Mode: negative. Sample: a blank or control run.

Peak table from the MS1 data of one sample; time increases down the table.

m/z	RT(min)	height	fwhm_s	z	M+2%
121.9980	23.06	2.2e6	21	-	-
266.0212	23.06	2.0e6	8	1	-
174.5049	23.06	1.2e6	8	-	-
376.0318	23.06	7.6e5	10	-	-
180.0171	23.06	7.4e5	14	-	-
157.0141	23.06	5.4e5	15	-	-
156.0300	23.06	5.1e5	14	-	-
228.0149	23.06	5.1e5	14	-	-
337.0215	23.06	3.9e5	10	-	-
180.0060	23.06	3.7e5	10	-	-
347.0535	23.06	3.2e5	12	-	-
293.0322	23.06	2.7e5	15	-	-
316.0420	23.06	2.5e5	21	-	-
284.0316	23.06	2.1e5	13	-	-
317.0526	23.06	1.8e5	10	-	-
321.0265	23.09	1.2e7	10	1	-
160.0249	23.09	2.5e6	12	-	-
173.5144	23.09	2.2e6	10	-	-
325.0215	23.09	1.5e6	12	1	-
323.0423	23.09	9.9e5	20	-	-
198.0408	23.09	6.6e5	10	-	-
254.0308	23.09	5.5e5	21	-	-
263.0312	23.09	5.0e5	12	-	-
160.5073	23.09	3.9e5	10	-	-
266.0422	23.09	3.3e5	20	-	-
406.9005	23.09	2.4e5	57	-	-
235.1691	23.09	2.2e5	113	-	-
225.0236	23.09	2.1e5	25	-	-
223.0362	23.12	7.6e7	12	1	-
209.0215	23.12	2.8e6	17	1	-
309.0267	23.12	2.5e6	10	1	-
324.0374	23.12	1.5e6	14	1	-
224.0334	23.12	1.4e6	12	-	-
205.1586	23.12	9.2e5	12	-	-
280.9972	23.12	6.6e5	10	-	-
171.5170	23.12	6.1e5	8	-	-
282.0159	23.12	6.0e5	8	-	-
243.0147	23.12	5.7e5	18	-	-
279.0261	23.12	4.8e5	10	-	-
312.0265	23.12	3.4e5	16	-	-
185.0284	23.12	2.9e5	23	-	-
313.0218	23.12	2.4e5	19	-	-
133.0141	23.12	2.0e5	55	-	-
278.0421	23.12	2.0e5	33	-	-
300.0264	23.15	4.2e6	19	1	-
222.0521	23.15	1.2e6	23	-	-
219.1741	23.15	8.8e5	45	1	-
226.0357	23.15	8.3e5	20	-	-
223.0477	23.15	6.2e5	8	-	-
330.2902	23.15	5.2e5	28	-	-
269.0419	23.15	4.1e5	16	-	-
327.0371	23.15	3.5e5	19	-	-
406.0426	23.15	2.2e5	12	-	-
167.0196	23.15	2.2e5	39	-	-
352.0318	23.15	2.0e5	16	-	-
205.0068	23.15	1.9e5	62	-	-
394.0424	23.18	1.3e6	17	-	-
256.0366	23.18	1.1e6	10	-	-
162.0062	23.18	9.6e5	10	-	-
168.0035	23.18	8.6e5	54	-	-
148.0089	23.18	6.0e5	14	-	-
324.0264	23.18	4.6e5	14	-	-
325.0106	23.18	2.5e5	8	-	-
274.0205	23.18	2.4e5	39	-	-
250.5286	23.18	2.0e5	10	-	-
184.0250	23.22	3.9e6	21	-	-
297.0267	23.22	8.0e5	12	-	-
161.5085	23.22	7.1e5	10	-	-
273.0158	23.22	7.0e5	27	-	-
355.0319	23.22	4.1e5	12	-	-
177.0117	23.22	3.1e5	12	-	-
284.0414	23.22	2.1e5	39	-	-
163.1113	23.22	1.9e5	10	-	-
189.0039	23.22	1.9e5	14	-	-
366.0477	23.25	7.3e7	12	1	2
329.2868	23.25	2.5e6	29	-	-
182.5196	23.25	1.4e6	16	2	-
109.9404	23.25	6.6e5	16	-	-
285.0268	23.25	4.7e5	12	-	-
333.0267	23.25	4.0e5	23	-	-
239.0311	23.25	3.9e5	31	-	-
211.5175	23.25	3.8e5	10	-	-
328.0688	23.25	3.7e5	8	-	-
175.0141	23.25	3.5e5	22	-	-
184.0140	23.25	3.2e5	33	-	-
147.5111	23.25	3.1e5	10	-	-
193.0254	23.25	2.7e5	16	-	-
169.5158	23.25	2.6e5	18	-	-
135.5112	23.25	2.0e5	33	-	-
168.0300	23.25	2.0e5	58	-	-
172.1410	23.25	1.9e5	35	-	-
248.9721	23.28	5.8e6	18	-	-
339.0369	23.28	1.3e6	23	1	-
296.0315	23.28	3.7e5	10	-	-
295.0207	23.28	2.0e5	39	-	-
346.0321	23.28	2.0e5	23	-	-
212.0737	23.28	2.0e5	114	-	-
164.0087	23.32	2.1e7	18	-	-
165.0060	23.32	1.0e6	18	2	-
318.0367	23.32	5.7e5	53	-	-
289.9977	23.32	2.8e5	12	-	-
150.0002	23.35	4.4e6	10	2	-
301.0104	23.35	2.4e6	10	1	-
331.0209	23.35	1.6e6	18	1	-
204.9989	23.35	6.8e5	94	-	-
357.0475	23.35	3.9e5	22	-	-
276.0150	23.35	2.1e5	55	-	-
347.0458	23.35	2.0e5	24	-	-
143.1062	23.38	3.8e6	31	-	-
144.0440	23.38	1.1e6	18	-	-
255.5208	23.38	1.0e6	14	-	-
289.0107	23.38	7.2e5	10	-	-
288.0265	23.38	7.1e5	51	-	-
149.5086	23.38	5.5e5	18	-	-
165.0394	23.38	4.0e5	74	-	-
356.0635	23.38	3.3e5	27	-	-
291.0261	23.38	1.9e5	16	-	-
367.0320	23.41	1.8e6	37	1	-
331.0317	23.41	3.6e5	18	-	-
207.0176	23.41	3.2e5	29	-	-
187.5118	23.41	2.3e5	31	-	-
180.5222	23.45	1.1e6	12	2	-
213.1846	23.45	3.4e5	74	-	-
270.0260	23.45	2.1e5	94	-	-
241.0469	23.45	1.9e5	26	-	-
247.5233	23.48	1.0e7	14	2	-
257.0208	23.48	2.2e5	28	-	-
95.9787	23.48	2.0e5	121	-	-
164.6791	23.51	3.0e6	14	-	-
185.1532	23.51	5.0e5	68	-	-
204.0227	23.51	2.2e5	64	-	-
247.0196	23.51	2.0e5	10	-	-
171.1375	23.55	1.4e6	110	-	-
109.9404	23.55	9.5e5	8	-	-
384.0583	23.55	7.1e5	22	-	-
308.9919	23.55	3.2e5	16	-	-
338.0533	23.55	2.2e5	18	-	-
276.0264	23.58	3.0e6	33	1	-
272.0317	23.58	2.3e6	18	1	-
204.0038	23.58	1.9e6	39	-	-
225.0153	23.58	1.5e6	22	1	-
124.9928	23.58	4.7e5	28	-	-
137.5086	23.58	4.6e5	20	-	-
153.0190	23.58	3.2e5	43	-	-
253.0186	23.58	2.8e5	35	-	-
275.0314	23.58	2.1e5	43	-	-
293.0531	23.58	2.1e5	10	-	-
118.0032	23.61	1.3e7	28	-	-
277.0104	23.61	7.7e6	20	1	-
183.0116	23.61	4.2e6	27	2	-
206.0094	23.61	2.2e6	53	1	-
213.0041	23.61	8.8e5	22	-	-
375.0478	23.61	3.5e5	24	-	-
187.0198	23.61	3.5e5	23	-	-
228.9991	23.61	2.1e5	63	-	-
346.0425	23.64	1.1e6	106	-	-
343.0317	23.64	7.8e5	29	1	-
332.0159	23.64	3.8e5	14	-	-
316.0210	23.64	2.5e5	67	-	-
143.1062	23.68	4.4e6	19	-	-
109.9405	23.68	9.6e5	13	-	-
137.0108	23.68	3.7e5	141	-	-
111.9358	23.68	3.5e5	45	-	-
249.0154	23.68	3.1e5	39	-	-
392.0268	23.68	1.9e5	31	-	-
157.1219	23.71	5.7e6	115	-	-
116.0783	23.71	4.9e5	74	-	-
137.9390	23.77	1.0e7	168	-	-
101.0593	23.77	6.0e6	31	1	-
311.0424	23.77	4.1e5	25	-	-
194.0186	23.77	2.2e5	37	-	-
124.9929	23.80	6.7e5	31	-	-
248.5310	23.80	3.7e5	14	-	-
195.5092	23.80	2.4e5	23	-	-
170.1171	23.80	1.9e5	18	-	-
158.1252	23.84	6.3e5	90	-	-
144.1095	23.84	5.1e5	51	-	-
141.0906	23.84	3.4e5	80	-	-
92.9999	23.84	2.0e5	70	-	-
250.5286	23.87	2.2e5	27	-	-
177.9879	23.87	2.1e5	53	-	-
135.9436	23.90	2.6e7	176	1	-
94.9791	23.90	3.2e6	72	-	-
139.9366	23.90	1.3e6	152	-	-
261.0157	23.90	8.0e5	39	-	-
160.5073	23.90	2.0e5	23	-	-
101.0593	23.93	6.1e6	18	-	-
151.9980	23.93	4.8e6	18	2	-
234.0044	23.93	4.3e6	22	1	-
305.0052	23.93	3.7e6	23	1	-
277.9944	23.93	1.7e6	16	1	-
124.9933	23.93	7.4e5	37	-	-
163.5061	23.93	2.5e5	19	-	-
204.0178	23.93	2.2e5	70	-	-
99.0437	23.93	2.0e5	121	-	-
91.0206	23.97	1.3e6	76	-	-
303.0260	23.97	4.4e5	22	-	-
159.0015	23.97	2.1e5	115	-	-
178.0145	23.97	2.1e5	145	-	-
328.0211	24.00	7.0e5	23	1	-
